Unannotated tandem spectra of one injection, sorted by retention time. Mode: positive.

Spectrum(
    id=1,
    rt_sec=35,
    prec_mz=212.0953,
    peakList=[(149.057, 999), (105.032, 194), (126.053, 194), (207.023, 120), (172.980, 90), (79.052, 79), (162.005, 72), (127.018, 55), (106.030, 53), (149.010, 53), (142.977, 51), (99.041, 49), (133.027, 49), (126.950, 46), (168.010, 46), (196.066, 46), (158.973, 44), (166.086, 44), (119.077, 42), (199.999, 42), (190.986, 37), (196.091, 37)]
)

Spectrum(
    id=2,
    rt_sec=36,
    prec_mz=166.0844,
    peakList=[(166.085, 999), (120.077, 864), (149.057, 113), (105.033, 89), (131.047, 71), (154.056, 65), (155.037, 63), (145.013, 61), (93.064, 57), (163.029, 55), (156.956, 52), (121.080, 50), (146.938, 50), (125.058, 46), (154.020, 46), (84.953, 42), (87.076, 32)]
)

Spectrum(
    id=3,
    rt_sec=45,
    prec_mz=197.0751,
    peakList=[(197.076, 999), (153.052, 132), (133.026, 117), (151.039, 96), (131.000, 86), (124.033, 83), (195.118, 83), (175.099, 78), (81.063, 73), (125.031, 73), (128.029, 73), (178.045, 67), (191.988, 67), (119.946, 65), (173.976, 65), (181.161, 65), (176.010, 62), (150.053, 60), (156.960, 60), (168.074, 60), (176.213, 60), (165.049, 54)]
)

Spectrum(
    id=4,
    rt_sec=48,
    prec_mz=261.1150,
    peakList=[(242.001, 999), (219.020, 714), (242.153, 685), (259.112, 628), (159.985, 599), (208.988, 599), (123.021, 571), (154.961, 571), (162.034, 571), (244.936, 542), (128.016, 485), (197.920, 457), (221.036, 457)]
)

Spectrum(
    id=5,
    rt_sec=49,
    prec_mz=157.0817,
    peakList=[(157.082, 999), (146.961, 155), (125.037, 82), (155.023, 82), (97.022, 75), (151.985, 56), (90.943, 49), (124.996, 47), (146.029, 45), (134.984, 42), (135.944, 42), (140.100, 38)]
)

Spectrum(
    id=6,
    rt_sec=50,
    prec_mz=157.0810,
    peakList=[(157.082, 999), (113.068, 139), (97.059, 128), (150.992, 116), (129.056, 93), (106.989, 73), (152.994, 70), (116.980, 64), (128.945, 58), (138.999, 58), (87.040, 52)]
)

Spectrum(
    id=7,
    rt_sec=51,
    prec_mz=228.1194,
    peakList=[(228.120, 999), (149.060, 228), (113.963, 117), (204.963, 111), (135.077, 107), (151.037, 104), (112.070, 97), (182.043, 84), (186.957, 80), (129.947, 74), (191.110, 70), (209.047, 70), (128.945, 67), (163.033, 67), (163.945, 67), (166.162, 67), (165.128, 64), (177.982, 64), (181.954, 60)]
)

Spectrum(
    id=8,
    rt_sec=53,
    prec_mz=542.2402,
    peakList=[(337.103, 999), (338.109, 196), (228.119, 135), (149.062, 50), (339.114, 48), (85.022, 46), (357.002, 33), (443.513, 33), (469.035, 33), (155.034, 31), (355.049, 31), (356.029, 30), (323.074, 29), (318.905, 27), (234.901, 26), (356.125, 26), (539.817, 26), (349.973, 25), (275.059, 24), (344.038, 24), (225.037, 22), (478.914, 22)]
)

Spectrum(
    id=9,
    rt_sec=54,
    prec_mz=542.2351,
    peakList=[(337.105, 999), (338.105, 270), (228.121, 148), (229.160, 46), (229.118, 45), (233.103, 44), (286.993, 44), (407.104, 42), (400.100, 41), (326.052, 37), (477.095, 37), (286.060, 35), (469.016, 35), (441.038, 32), (448.513, 32), (299.050, 31), (334.815, 31), (339.112, 31), (469.063, 31), (329.018, 30), (265.091, 28), (472.675, 28)]
)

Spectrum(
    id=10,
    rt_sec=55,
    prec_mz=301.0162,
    peakList=[(221.057, 999), (186.087, 176), (223.058, 156), (301.016, 147), (222.061, 102), (185.083, 101), (204.028, 35), (285.028, 26), (195.048, 25), (220.044, 24), (267.095, 24), (105.031, 23), (143.102, 23), (167.033, 23), (205.012, 23), (275.940, 23), (299.082, 23), (202.110, 22), (149.060, 22), (218.990, 22), (249.006, 22), (281.127, 21)]
)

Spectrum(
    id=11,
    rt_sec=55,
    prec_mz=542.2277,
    peakList=[(337.105, 999), (338.109, 259), (228.115, 101), (408.061, 45), (337.973, 43), (389.027, 43), (198.077, 38), (246.982, 33), (338.040, 31), (479.059, 31), (446.442, 29), (269.083, 28), (142.931, 27), (221.053, 27), (381.018, 27), (257.189, 26), (322.998, 25), (380.014, 23), (337.029, 22), (365.138, 22), (212.933, 21), (379.153, 21)]
)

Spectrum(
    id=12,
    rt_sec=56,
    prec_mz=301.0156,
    peakList=[(221.058, 999), (223.056, 181), (222.063, 177), (186.089, 162), (301.015, 96), (185.083, 76), (186.035, 23), (264.064, 23), (204.038, 21), (220.980, 21), (236.988, 21), (256.037, 21), (299.079, 21), (299.125, 21), (184.071, 20), (202.097, 20)]
)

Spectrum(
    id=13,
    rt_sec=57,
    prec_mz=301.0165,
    peakList=[(221.057, 999), (301.015, 196), (186.087, 185), (223.056, 170), (222.062, 157), (204.032, 88), (187.087, 38), (240.110, 37), (185.079, 35), (121.024, 27), (233.013, 24), (239.054, 20)]
)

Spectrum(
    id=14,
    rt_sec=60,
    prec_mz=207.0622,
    peakList=[(76.071, 999), (188.125, 844), (102.051, 266), (170.115, 239), (105.027, 194), (198.239, 183), (197.004, 172), (139.030, 150), (126.099, 133), (84.044, 128), (189.135, 122), (104.065, 111), (171.123, 100), (152.063, 89)]
)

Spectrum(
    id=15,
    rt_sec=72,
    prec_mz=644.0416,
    peakList=[(315.121, 999), (490.597, 999), (452.928, 845), (524.043, 845), (345.085, 820), (368.943, 717), (550.503, 717), (373.065, 692), (133.058, 666), (501.977, 666), (568.377, 666), (183.097, 641), (599.942, 641), (426.002, 615), (199.099, 589), (413.993, 589), (505.076, 589), (513.537, 589), (510.950, 564), (536.962, 564), (337.110, 538), (342.997, 538)]
)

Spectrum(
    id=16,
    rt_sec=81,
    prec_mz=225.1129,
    peakList=[(150.049, 999), (207.133, 999), (207.083, 846), (163.964, 769), (177.124, 769), (172.990, 730), (151.032, 692), (172.927, 615), (209.073, 615)]
)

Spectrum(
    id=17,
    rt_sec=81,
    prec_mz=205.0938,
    peakList=[(188.071, 999), (146.059, 461), (189.069, 193), (205.093, 167), (159.092, 95), (118.061, 85), (167.042, 75), (175.967, 64), (186.967, 64), (119.066, 59), (183.031, 59), (171.991, 57), (144.077, 44), (104.960, 41)]
)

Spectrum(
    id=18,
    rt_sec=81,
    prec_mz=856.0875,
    peakList=[(235.057, 999), (644.007, 390), (233.079, 279), (645.017, 117), (622.022, 83), (752.850, 55), (436.526, 53), (510.923, 53), (644.086, 53), (789.880, 53), (235.009, 51), (236.057, 51), (702.306, 51), (706.183, 51), (544.561, 49), (666.486, 49), (631.939, 47), (659.463, 47), (745.036, 47), (751.598, 47), (223.097, 45), (234.085, 45)]
)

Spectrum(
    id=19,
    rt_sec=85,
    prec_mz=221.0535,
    peakList=[(221.056, 999), (186.099, 104), (105.028, 70), (177.120, 62), (180.947, 62), (188.995, 62), (201.092, 62), (215.023, 62), (136.963, 56), (187.095, 51), (125.068, 48), (166.999, 48), (195.956, 48), (203.139, 46), (197.975, 43)]
)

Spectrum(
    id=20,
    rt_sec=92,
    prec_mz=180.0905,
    peakList=[(171.085, 999), (180.088, 796), (125.100, 98), (101.053, 83), (125.014, 83), (166.055, 76), (122.029, 69), (108.992, 61), (159.073, 59), (162.080, 59), (146.979, 56), (152.057, 56), (85.059, 51), (143.106, 44), (162.053, 44)]
)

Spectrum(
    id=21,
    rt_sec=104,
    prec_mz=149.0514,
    peakList=[(105.028, 999), (130.964, 172), (78.989, 165), (136.941, 165), (147.022, 159), (95.081, 140), (97.985, 134)]
)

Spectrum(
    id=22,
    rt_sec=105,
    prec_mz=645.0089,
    peakList=[(645.006, 999), (319.994, 621), (622.033, 500), (551.352, 409), (293.103, 394), (363.928, 394), (527.107, 378), (380.949, 363), (464.038, 363), (567.110, 363), (155.027, 348), (539.156, 348), (571.897, 348), (581.831, 348), (408.938, 333), (421.890, 333), (425.005, 333), (479.115, 333), (521.339, 333), (379.103, 318), (437.183, 303), (438.090, 303)]
)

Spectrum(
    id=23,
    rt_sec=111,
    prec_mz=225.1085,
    peakList=[(225.108, 999), (159.963, 138), (182.035, 95), (207.098, 95), (139.037, 77), (200.985, 74), (137.093, 71), (145.015, 71), (179.952, 71), (192.062, 71), (205.050, 71), (189.083, 61), (200.961, 61), (83.043, 58), (116.936, 58), (178.056, 58), (187.022, 55), (153.950, 52), (125.037, 49), (178.090, 49)]
)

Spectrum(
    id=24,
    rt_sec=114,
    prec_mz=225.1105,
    peakList=[(225.107, 999), (207.098, 229), (202.069, 115), (94.060, 92), (197.190, 83), (184.967, 77), (154.940, 72), (161.960, 72), (163.109, 72), (173.020, 69), (112.081, 66), (195.064, 66), (202.985, 63), (179.012, 60), (205.026, 60), (134.109, 57), (180.046, 54), (199.973, 54), (105.028, 52), (190.084, 52), (193.050, 49), (194.052, 49)]
)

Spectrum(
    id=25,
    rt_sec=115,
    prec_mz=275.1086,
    peakList=[(275.109, 999), (259.122, 278), (229.035, 151), (191.049, 144), (217.107, 137), (241.036, 124), (97.063, 110), (252.009, 93), (195.059, 86), (176.053, 82), (187.045, 82), (248.022, 82), (241.106, 79), (163.027, 76), (174.087, 76), (207.052, 72), (173.085, 69), (251.968, 69), (265.051, 69), (160.990, 65), (235.080, 65), (232.041, 58)]
)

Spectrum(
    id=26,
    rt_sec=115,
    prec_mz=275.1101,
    peakList=[(275.106, 999), (228.234, 127), (166.057, 111), (101.057, 98), (198.048, 88), (217.111, 78), (202.032, 75), (229.019, 75), (185.012, 69), (233.069, 69), (259.122, 69), (191.972, 65), (181.920, 62), (256.157, 62), (117.998, 59), (192.993, 59), (149.013, 52), (242.064, 52)]
)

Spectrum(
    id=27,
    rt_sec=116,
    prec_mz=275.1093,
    peakList=[(275.110, 999), (259.122, 108), (201.076, 63), (229.998, 63), (205.015, 61), (235.992, 61), (225.060, 59), (233.077, 59), (135.118, 53), (161.096, 53), (257.215, 53), (217.100, 51), (218.112, 51), (113.023, 49), (187.113, 49), (256.154, 49), (144.100, 47), (143.948, 43), (201.026, 43), (229.068, 43), (268.939, 41), (98.972, 39)]
)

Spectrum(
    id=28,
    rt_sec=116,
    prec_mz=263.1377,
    peakList=[(261.131, 999), (263.137, 235), (154.930, 72), (188.126, 72), (247.091, 67), (239.000, 58), (245.024, 58), (246.111, 55), (244.154, 50), (227.159, 46), (232.976, 46), (181.999, 43), (213.078, 43), (147.033, 41), (209.081, 41)]
)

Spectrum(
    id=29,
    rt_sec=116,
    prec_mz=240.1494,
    peakList=[(133.081, 999), (89.056, 522), (195.118, 119), (207.067, 94), (225.081, 82), (229.012, 78), (123.079, 73), (172.944, 73), (148.055, 64), (177.118, 64), (208.066, 64), (240.150, 57), (121.067, 55), (197.051, 55), (90.056, 52), (185.978, 52), (139.114, 50), (205.117, 50), (181.122, 48), (151.105, 46), (179.069, 46), (188.926, 46)]
)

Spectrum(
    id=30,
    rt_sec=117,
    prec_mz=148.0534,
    peakList=[(133.029, 999), (130.011, 972), (146.038, 722), (128.949, 666), (105.034, 639), (131.972, 639), (123.952, 527)]
)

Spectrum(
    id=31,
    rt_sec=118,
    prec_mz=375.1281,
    peakList=[(375.128, 999), (149.054, 200), (260.072, 87), (313.121, 69), (273.149, 62), (296.093, 62), (357.114, 62), (150.065, 60), (180.098, 60), (247.043, 59), (132.035, 55), (269.057, 55), (305.061, 55), (370.996, 53), (312.098, 51), (212.066, 50), (348.006, 50), (296.185, 48), (334.985, 48), (198.932, 46), (300.083, 46), (373.218, 46)]
)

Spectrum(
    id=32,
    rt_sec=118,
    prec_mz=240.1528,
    peakList=[(89.055, 999), (133.084, 687), (177.111, 146), (163.073, 133), (240.154, 119), (105.029, 93), (178.115, 93), (151.093, 86), (155.069, 65), (90.060, 57), (155.008, 53), (234.927, 50), (134.085, 48), (107.073, 45), (207.064, 43), (213.071, 43), (126.056, 41), (163.034, 41), (179.073, 41), (183.026, 40), (189.930, 40), (123.111, 38)]
)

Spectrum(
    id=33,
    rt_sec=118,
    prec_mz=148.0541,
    peakList=[(148.057, 999), (124.025, 880), (123.960, 618), (136.054, 460), (125.055, 355), (119.082, 315), (129.016, 315), (138.039, 315), (139.049, 302), (130.003, 289), (105.041, 250), (118.990, 237)]
)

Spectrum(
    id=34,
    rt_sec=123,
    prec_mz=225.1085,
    peakList=[(225.109, 999), (207.101, 49), (126.049, 32), (198.133, 31), (165.900, 29), (203.073, 25), (214.941, 25), (154.964, 24), (159.061, 24), (172.022, 22), (113.071, 21), (219.051, 20), (166.989, 20), (191.143, 18), (143.953, 17), (179.951, 16), (184.955, 16), (223.093, 15), (178.094, 14), (165.094, 14), (184.984, 14), (209.156, 14)]
)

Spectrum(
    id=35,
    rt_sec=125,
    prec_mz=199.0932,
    peakList=[(199.093, 999), (181.124, 172), (181.090, 109), (165.089, 89), (135.075, 81), (155.095, 66), (163.074, 63), (111.072, 61), (119.075, 58), (120.055, 58), (121.061, 56), (140.045, 56), (151.959, 56), (174.969, 41)]
)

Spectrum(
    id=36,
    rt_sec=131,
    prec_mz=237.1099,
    peakList=[(237.109, 999), (192.056, 88), (167.019, 84), (211.063, 84), (205.075, 81), (219.104, 76), (227.116, 69), (173.011, 62), (184.124, 62), (179.071, 60), (133.099, 57), (197.075, 55), (200.051, 55), (208.074, 55), (131.001, 53), (207.065, 53), (105.022, 50), (163.084, 50), (169.042, 50), (220.131, 48), (235.046, 48), (140.125, 45)]
)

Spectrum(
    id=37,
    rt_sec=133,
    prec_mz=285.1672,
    peakList=[(285.167, 999), (89.054, 244), (133.084, 179), (267.160, 142), (283.155, 135), (217.023, 77), (149.105, 71), (153.082, 69), (161.042, 69), (179.106, 69), (166.057, 65), (238.159, 65), (83.046, 60), (199.073, 60), (253.076, 60), (165.083, 56), (177.088, 56), (240.144, 56), (90.060, 54), (164.984, 54), (179.010, 54), (195.064, 54)]
)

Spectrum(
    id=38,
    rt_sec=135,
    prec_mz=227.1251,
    peakList=[(227.125, 999), (225.069, 245), (216.064, 185), (163.936, 110), (167.071, 80), (194.060, 73), (186.956, 71), (153.051, 69), (150.065, 62), (172.993, 60), (139.106, 56), (99.038, 51), (130.044, 51), (135.115, 51), (167.108, 51), (153.091, 49), (174.071, 49), (174.993, 49), (131.972, 45), (135.078, 45), (155.001, 45), (185.115, 45)]
)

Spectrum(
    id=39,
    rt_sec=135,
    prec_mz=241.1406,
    peakList=[(241.140, 999), (123.078, 60), (185.079, 56), (219.028, 55), (229.053, 50), (237.032, 44), (113.060, 40), (116.042, 40), (99.076, 31), (152.087, 31), (167.092, 31), (200.108, 30), (215.023, 30), (222.102, 30), (171.140, 29), (216.984, 29), (186.053, 27), (205.090, 27), (207.137, 27), (208.076, 27), (162.043, 26), (223.141, 26)]
)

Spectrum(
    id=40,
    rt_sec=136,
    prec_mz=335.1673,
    peakList=[(303.141, 999), (335.171, 836), (167.069, 181), (304.147, 135), (145.086, 84), (138.058, 82), (123.039, 78), (147.051, 70), (137.056, 67), (299.035, 65), (318.169, 63), (281.177, 55), (146.086, 53), (181.124, 53), (225.089, 53), (290.081, 53), (207.017, 51), (272.124, 49), (283.080, 49), (85.017, 48), (161.057, 48), (275.066, 48)]
)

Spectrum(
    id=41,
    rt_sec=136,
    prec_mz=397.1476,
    peakList=[(397.148, 999), (209.076, 111), (395.182, 105), (197.079, 99), (235.095, 99), (185.079, 89), (378.110, 79), (350.093, 77), (234.096, 75), (167.075, 69), (115.034, 65), (231.098, 65), (238.070, 65), (187.045, 61), (328.080, 61), (373.136, 59), (241.101, 54), (166.077, 52), (239.113, 52), (354.196, 52), (379.196, 52), (383.094, 52)]
)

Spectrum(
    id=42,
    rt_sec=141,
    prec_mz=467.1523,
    peakList=[(467.153, 999), (251.126, 421), (181.047, 60), (267.116, 56), (253.106, 39), (465.174, 39), (405.148, 36), (106.024, 30), (241.138, 30), (407.122, 30), (405.116, 28), (272.079, 27), (289.128, 27), (209.120, 24), (371.116, 23), (272.057, 22), (280.122, 22), (307.123, 22), (359.082, 22), (323.113, 21), (295.112, 21), (313.036, 21)]
)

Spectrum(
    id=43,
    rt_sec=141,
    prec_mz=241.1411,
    peakList=[(241.140, 999), (123.081, 43), (99.039, 39), (126.049, 35), (179.062, 34), (211.057, 30), (125.101, 27), (223.135, 24), (164.038, 23), (239.130, 23), (205.104, 22), (209.123, 22), (159.072, 20), (216.083, 20), (137.092, 19), (184.073, 19), (167.069, 18), (212.052, 18), (177.129, 17), (212.085, 17), (97.023, 16), (172.907, 16)]
)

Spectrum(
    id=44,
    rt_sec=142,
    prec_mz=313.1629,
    peakList=[(313.160, 999), (149.056, 757), (311.153, 73), (150.059, 72), (225.075, 55), (139.038, 51), (296.153, 49), (311.113, 49), (157.087, 47), (249.109, 45), (275.102, 45), (193.146, 43), (139.072, 39), (238.116, 38), (168.956, 35), (201.048, 34), (235.136, 33), (274.033, 33), (153.072, 32), (215.109, 32), (311.205, 32), (165.056, 31)]
)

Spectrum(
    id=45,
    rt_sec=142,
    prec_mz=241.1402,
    peakList=[(241.138, 999), (126.049, 274), (223.108, 87), (207.142, 78), (125.092, 43), (133.020, 36), (197.124, 36), (195.140, 33), (145.062, 32), (157.053, 32), (211.063, 31), (158.061, 30), (197.078, 30), (177.120, 28), (145.100, 26), (167.123, 26), (143.107, 24), (137.020, 23), (168.101, 23), (95.082, 22), (174.966, 22), (211.143, 22)]
)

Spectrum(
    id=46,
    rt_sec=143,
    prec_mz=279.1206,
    peakList=[(279.121, 999), (261.111, 28), (126.110, 19), (196.045, 19), (139.050, 18), (137.090, 17), (234.079, 17), (135.078, 16), (150.026, 16), (226.095, 16), (239.123, 16), (269.111, 16), (277.108, 15), (195.099, 15), (260.063, 14), (246.102, 14), (259.032, 14), (163.152, 13), (184.142, 13), (213.905, 13), (233.111, 13), (193.143, 12)]
)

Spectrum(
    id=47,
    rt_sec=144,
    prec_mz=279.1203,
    peakList=[(279.120, 999), (277.114, 88), (97.062, 67), (219.100, 65), (139.053, 59), (248.063, 54), (265.155, 52), (259.025, 49), (260.109, 49), (165.089, 47), (171.103, 46), (207.108, 46), (231.097, 46), (260.166, 44), (223.058, 42), (177.062, 41), (224.043, 41), (242.116, 41), (267.007, 41), (275.839, 41), (81.065, 39), (123.040, 39)]
)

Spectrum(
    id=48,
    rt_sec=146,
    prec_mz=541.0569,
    peakList=[(271.032, 999), (156.010, 307), (283.153, 261), (272.035, 161), (273.030, 100), (181.048, 80), (267.150, 58), (281.136, 44), (268.165, 42), (479.246, 41), (269.136, 36), (295.154, 33), (337.106, 32), (284.153, 32), (157.012, 27), (250.111, 25), (108.039, 24), (249.113, 24)]
)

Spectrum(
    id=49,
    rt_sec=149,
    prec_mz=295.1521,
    peakList=[(295.151, 999), (135.041, 147), (251.111, 106), (167.069, 102), (277.144, 94), (293.139, 88), (181.092, 84), (223.170, 79), (137.056, 77), (259.151, 77), (218.153, 65), (283.944, 65), (218.090, 61), (148.068, 59), (133.044, 55), (137.093, 55), (125.071, 51), (171.125, 51), (284.071, 51), (99.081, 49), (107.069, 49), (157.044, 49)]
)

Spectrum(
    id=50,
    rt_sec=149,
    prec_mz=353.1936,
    peakList=[(353.191, 999), (351.176, 311), (351.075, 216), (351.139, 117), (336.179, 99), (235.083, 83), (297.991, 79), (261.073, 74), (205.080, 72), (142.046, 68), (233.160, 65), (125.093, 63), (204.109, 63), (161.982, 61), (193.047, 61), (250.123, 61), (180.070, 59), (187.073, 59), (253.104, 59), (305.141, 59), (306.103, 59), (171.055, 56)]
)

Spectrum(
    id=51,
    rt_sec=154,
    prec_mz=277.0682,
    peakList=[(277.069, 999), (129.052, 321), (259.150, 102), (159.049, 100), (237.150, 98), (259.084, 87), (195.071, 83), (221.080, 79), (186.081, 74), (185.074, 72), (209.053, 70), (229.124, 70), (215.039, 68), (240.063, 66), (195.098, 64), (204.071, 64), (208.009, 64), (260.182, 64), (147.035, 62), (170.059, 60), (160.042, 57), (266.115, 57)]
)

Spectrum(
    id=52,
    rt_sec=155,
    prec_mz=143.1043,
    peakList=[(125.092, 999), (97.097, 669), (143.105, 463), (83.080, 347), (101.093, 86), (107.088, 56), (98.104, 38), (96.092, 27), (79.048, 26), (101.049, 25), (114.905, 25), (85.056, 22), (90.942, 22), (107.071, 20)]
)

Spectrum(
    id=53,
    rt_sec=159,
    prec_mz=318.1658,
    peakList=[(318.165, 999), (177.053, 459), (149.060, 398), (270.200, 222), (150.064, 202), (316.157, 166), (151.033, 146), (265.141, 123), (301.100, 108), (281.174, 94), (273.122, 81), (280.144, 80), (258.184, 65), (249.110, 63), (275.099, 61), (299.206, 58), (316.210, 58), (115.004, 54), (205.080, 54), (186.105, 52), (221.059, 51), (252.179, 51)]
)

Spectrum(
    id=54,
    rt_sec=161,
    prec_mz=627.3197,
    peakList=[(627.321, 999), (624.033, 801), (369.219, 185), (307.149, 128), (353.201, 119), (355.206, 119), (351.178, 106), (367.216, 104), (283.162, 101), (325.150, 95), (181.050, 92), (625.350, 90), (151.034, 88), (338.205, 85), (352.202, 85), (337.101, 76), (381.191, 74), (383.129, 74), (127.070, 72), (267.154, 72), (441.098, 70), (241.068, 68)]
)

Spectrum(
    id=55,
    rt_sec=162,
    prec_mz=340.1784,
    peakList=[(340.178, 999), (338.116, 157), (163.073, 73), (181.047, 50), (338.176, 44), (261.097, 40), (338.674, 40), (177.110, 29), (295.113, 23), (103.036, 20), (322.125, 19), (199.067, 18), (239.106, 18), (267.154, 17), (279.127, 17), (324.195, 17), (299.094, 17), (321.188, 17), (147.036, 16), (179.048, 16), (207.079, 16), (245.153, 16)]
)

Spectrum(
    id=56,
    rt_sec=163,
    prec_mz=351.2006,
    peakList=[(89.055, 999), (166.089, 928), (177.111, 704), (133.083, 680), (188.103, 662), (310.089, 638), (144.074, 633), (102.061, 328), (167.064, 271), (349.156, 257), (124.076, 214), (277.150, 214), (349.132, 209), (165.122, 195), (210.116, 195), (319.083, 195), (232.116, 190), (107.065, 186), (193.048, 186), (254.143, 181), (341.153, 181), (321.202, 167)]
)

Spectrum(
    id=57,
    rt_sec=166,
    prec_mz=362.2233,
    peakList=[(133.082, 999), (89.055, 991), (155.096, 604), (177.109, 354), (146.092, 350), (80.049, 337), (102.066, 240), (199.123, 193), (134.086, 138), (111.069, 129), (164.101, 104), (168.101, 104), (115.073, 102), (178.056, 102), (291.197, 102), (175.091, 95), (246.089, 95), (343.217, 95), (90.057, 89), (209.044, 87), (289.178, 85), (120.077, 83)]
)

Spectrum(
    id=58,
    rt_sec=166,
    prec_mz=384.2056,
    peakList=[(384.205, 999), (382.195, 47), (133.083, 31), (381.694, 26), (279.085, 20), (373.717, 20), (188.098, 19), (232.123, 17), (165.119, 17), (144.076, 16), (267.131, 16), (191.119, 14), (185.108, 14), (249.112, 13), (352.793, 13), (359.676, 13), (89.050, 12), (178.106, 12), (176.070, 12), (263.173, 12), (294.144, 12), (327.107, 12)]
)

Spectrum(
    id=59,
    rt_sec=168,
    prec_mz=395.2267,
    peakList=[(211.093, 999), (393.187, 610), (133.084, 404), (89.055, 332), (166.087, 318), (144.075, 302), (177.114, 149), (188.104, 106), (129.070, 74), (189.109, 74), (393.144, 68), (135.040, 60), (335.148, 60), (337.160, 59), (181.087, 58), (349.181, 56), (117.092, 55), (377.167, 55), (149.056, 54), (206.081, 54), (375.192, 54), (221.143, 51)]
)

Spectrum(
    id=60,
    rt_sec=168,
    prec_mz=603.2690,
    peakList=[(415.165, 999), (416.168, 246), (263.080, 125), (245.070, 82), (433.176, 45), (227.059, 44), (417.168, 29)]
)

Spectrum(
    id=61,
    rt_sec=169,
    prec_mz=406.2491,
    peakList=[(133.083, 999), (89.055, 680), (177.110, 445), (155.097, 416), (124.076, 286), (102.064, 209), (221.141, 173), (80.049, 137), (199.126, 128), (146.092, 94), (87.042, 63), (175.095, 61), (117.083, 60), (142.092, 60), (164.106, 59), (283.178, 47), (309.194, 47), (293.212, 46), (276.172, 43), (243.152, 41), (203.068, 38), (265.160, 36)]
)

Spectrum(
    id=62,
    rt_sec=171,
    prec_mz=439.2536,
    peakList=[(89.055, 999), (133.083, 800), (188.102, 739), (144.074, 627), (166.088, 605), (177.111, 492), (210.116, 353), (232.127, 327), (439.260, 297), (437.251, 277), (254.141, 172), (221.140, 165), (155.100, 99), (199.124, 85), (243.152, 83), (283.177, 82), (146.092, 80), (131.069, 66), (175.096, 64), (265.136, 64), (276.153, 60), (102.063, 50)]
)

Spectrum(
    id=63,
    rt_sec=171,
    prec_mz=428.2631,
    peakList=[(89.055, 999), (133.083, 747), (177.109, 623), (124.078, 369), (155.098, 320), (199.126, 214), (102.063, 207), (221.137, 134), (146.093, 128), (87.038, 116), (80.049, 105), (222.144, 75), (111.067, 70), (99.037, 61), (208.131, 55), (353.219, 53), (385.185, 52), (426.223, 52), (91.067, 50), (219.116, 50), (249.144, 50), (117.086, 48)]
)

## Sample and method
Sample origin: Homo sapiens
Instrument: maXis
Material: skin
Clinical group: healthy
Data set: DrugMetabolism
